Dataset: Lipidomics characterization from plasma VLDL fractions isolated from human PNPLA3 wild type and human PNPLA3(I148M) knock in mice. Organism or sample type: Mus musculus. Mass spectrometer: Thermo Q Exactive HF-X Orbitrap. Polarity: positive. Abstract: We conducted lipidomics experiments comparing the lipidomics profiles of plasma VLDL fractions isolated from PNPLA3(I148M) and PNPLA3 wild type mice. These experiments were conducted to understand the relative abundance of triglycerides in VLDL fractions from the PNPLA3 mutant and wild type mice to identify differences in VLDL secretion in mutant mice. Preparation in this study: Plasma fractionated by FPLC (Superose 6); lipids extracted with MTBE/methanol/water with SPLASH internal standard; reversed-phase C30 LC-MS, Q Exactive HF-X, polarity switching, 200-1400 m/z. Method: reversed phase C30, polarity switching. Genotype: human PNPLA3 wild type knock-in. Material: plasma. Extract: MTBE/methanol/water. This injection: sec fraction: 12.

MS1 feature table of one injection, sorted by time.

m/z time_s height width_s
934.7864 1248 3.5e5 11
647.6274 1248 2.7e5 48
891.7768 1248 2.5e5 10
309.1304 1248 2.4e5 52
237.0959 1249 3.8e5 161
729.6573 1249 3.5e5 78
601.5196 1249 2.9e5 5
293.2698 1249 2.6e5 114
1071.9401 1249 2.5e5 13
637.6246 1249 2.4e5 34
319.2843 1249 2.2e5 382
226.1298 1249 2.1e5 111
496.3845 1249 2.1e5 16
559.5568 1249 1.8e5 8
675.6590 1249 1.7e5 9
329.1567 1249 1.7e5 8
340.3323 1249 1.5e5 7
263.1493 1249 1.3e5 7
1055.8954 1250 4.1e5 4
785.6884 1250 3.4e5 36
224.9490 1250 3.3e5 6
213.0982 1250 3.3e5 55
269.1971 1250 3.0e5 81
390.2979 1250 2.8e5 22
1017.7870 1250 2.3e5 5
667.6625 1250 2.0e5 23
212.1395 1250 1.9e5 5
240.1456 1250 1.8e5 6
277.2021 1250 1.6e5 12
415.3032 1251 4.1e5 23
700.6072 1251 3.9e5 6
855.7473 1251 3.6e5 5
510.4048 1251 2.8e5 15
295.1877 1251 2.7e5 65
617.6347 1251 2.7e5 21
226.0991 1251 2.6e5 126
953.8200 1251 2.4e5 7
665.5993 1251 2.4e5 89
266.1474 1251 2.2e5 39
255.2178 1251 2.2e5 87
249.1707 1251 2.2e5 216
723.5170 1251 2.0e5 13
219.4273 1251 1.8e5 3
430.3643 1251 1.6e5 17
319.1725 1252 4.2e5 273
241.1294 1252 3.1e5 103
351.3298 1252 2.8e5 50
265.2386 1252 2.7e5 27
227.2117 1252 2.7e5 109
248.1353 1252 2.6e5 80
968.8351 1252 2.5e5 5
584.4735 1252 2.4e5 32
270.1424 1252 2.4e5 70
701.5832 1252 2.3e5 8
373.1834 1252 2.2e5 9
265.2023 1252 2.1e5 19
679.6352 1252 2.1e5 47
252.1447 1252 2.1e5 12
297.1669 1252 2.1e5 19
215.1755 1252 1.9e5 27
717.7252 1252 1.6e5 7
913.7984 1253 3.8e5 10
991.7689 1253 3.6e5 7
213.0869 1253 3.3e5 5
661.6617 1253 2.8e5 23
313.1618 1253 2.8e5 16
279.1814 1253 2.6e5 122
345.1884 1253 2.5e5 91
717.6143 1253 2.5e5 103
249.1552 1253 1.9e5 18
311.1443 1253 1.9e5 9
628.5003 1253 1.7e5 17
989.8628 1254 3.6e5 25
255.1815 1254 3.6e5 129
551.2407 1254 2.5e5 17
936.8022 1254 2.3e5 15
751.6321 1254 2.3e5 15
457.2771 1254 2.1e5 26
443.3343 1255 3.4e5 260
858.7568 1255 2.4e5 3
261.2424 1255 2.3e5 75
577.5144 1255 1.9e5 10
725.6883 1255 2.2e5 31
432.2805 1255 2.0e5 19
542.4268 1255 2.0e5 17
339.1775 1255 1.9e5 32
265.0034 1255 1.8e5 26
420.3318 1255 1.8e5 10
209.1649 1255 1.7e5 6
771.6690 1256 1.7e5 10
748.5243 1257 3.8e5 19
230.6913 1257 3.7e5 4
280.0966 1257 2.9e5 182
746.6607 1257 2.7e5 60
230.6987 1257 2.7e5 3
272.9697 1257 2.2e5 68
645.6665 1257 1.9e5 14
311.1827 1257 1.6e5 12
245.1609 1257 1.6e5 13
230.9492 1257 1.5e5 3
815.7834 1258 4.4e5 4
943.7191 1258 3.8e5 6
297.1219 1258 3.1e5 94
600.4685 1258 2.1e5 18
230.9424 1258 1.9e5 4
214.1298 1259 3.0e5 58
207.1493 1259 1.6e5 11
957.8245 1260 3.2e5 4
808.7397 1260 2.9e5 18
409.1983 1260 1.8e5 13
979.7711 1260 1.6e5 4
372.2803 1260 1.5e5 7
251.1252 1260 1.5e5 8
240.1452 1260 1.4e5 6
967.8072 1261 4.3e5 4
891.7419 1261 4.1e5 5
850.6736 1261 2.5e5 4
313.1981 1261 1.9e5 12
320.2559 1261 1.9e5 18
340.3322 1261 1.6e5 11
517.2565 1262 4.0e5 130
931.8089 1262 3.9e5 5
227.1002 1262 3.6e5 139
271.1764 1262 2.1e5 12
437.1935 1262 2.0e5 9
686.4395 1262 1.9e5 10
204.1594 1262 1.7e5 13
483.2718 1262 1.7e5 4
222.1348 1262 1.5e5 6
814.7138 1262 1.4e5 9
376.3187 1263 4.3e5 20
990.8664 1263 1.6e5 7
955.7690 1264 3.3e5 15
680.5788 1264 2.9e5 14
839.7108 1264 2.6e5 12
709.6134 1264 3.9e5 20
350.2663 1264 3.7e5 159
696.6289 1264 3.1e5 5
279.1063 1264 2.8e5 93
283.2243 1264 2.5e5 19
679.6346 1264 2.0e5 11
231.1199 1264 1.9e5 9
385.2925 1264 1.8e5 12
726.6110 1265 2.0e5 8
313.9963 1265 2.0e5 9
659.6045 1265 1.9e5 11
331.2092 1265 1.5e5 8
202.1438 1265 1.3e5 4
243.1815 1266 2.1e5 19
341.1116 1266 1.9e5 9
615.4881 1266 1.7e5 7
466.3762 1266 1.5e5 5
717.7238 1266 1.3e5 4
956.7764 1268 1.8e5 7
343.2455 1269 1.8e5 7
976.8320 1270 4.0e5 9
261.1311 1270 3.3e5 259
244.1404 1270 1.8e5 11
209.1536 1271 3.2e5 16
968.8858 1271 3.0e5 6
210.1602 1271 1.9e5 18
229.1992 1271 4.2e5 317
319.2842 1271 3.9e5 6
759.6737 1271 3.7e5 19
248.0454 1271 3.6e5 26
268.1761 1271 3.6e5 9
965.8283 1271 3.0e5 7
438.2272 1271 2.9e5 11
211.1805 1271 2.6e5 8
248.1868 1271 2.1e5 77
977.8355 1272 4.4e5 7
254.1243 1272 4.4e5 12
350.2980 1272 4.2e5 12
964.9079 1272 3.9e5 3
212.1940 1272 3.5e5 15
921.8153 1272 3.4e5 3
647.6270 1272 2.9e5 17
283.2128 1272 2.6e5 18
307.2491 1272 2.3e5 21
393.3204 1273 4.4e5 250
232.1122 1273 4.1e5 149
215.1754 1274 2.7e5 12
415.2116 1275 4.0e5 14
279.0932 1275 3.9e5 17
290.2335 1275 3.5e5 17
227.1867 1275 2.5e5 117
339.0514 1276 4.4e5 55
300.2017 1276 4.2e5 17
244.1656 1276 3.7e5 198
388.2543 1276 2.9e5 34
766.7174 1276 2.5e5 45
393.3326 1277 4.1e5 46
265.0907 1277 3.6e5 18
213.0980 1277 4.7e5 3
512.3013 1278 3.2e5 50
438.2271 1278 3.0e5 6
212.1881 1279 4.3e5 11
556.4424 1279 3.3e5 41
891.8143 1279 3.1e5 5
617.6344 1279 2.7e5 7
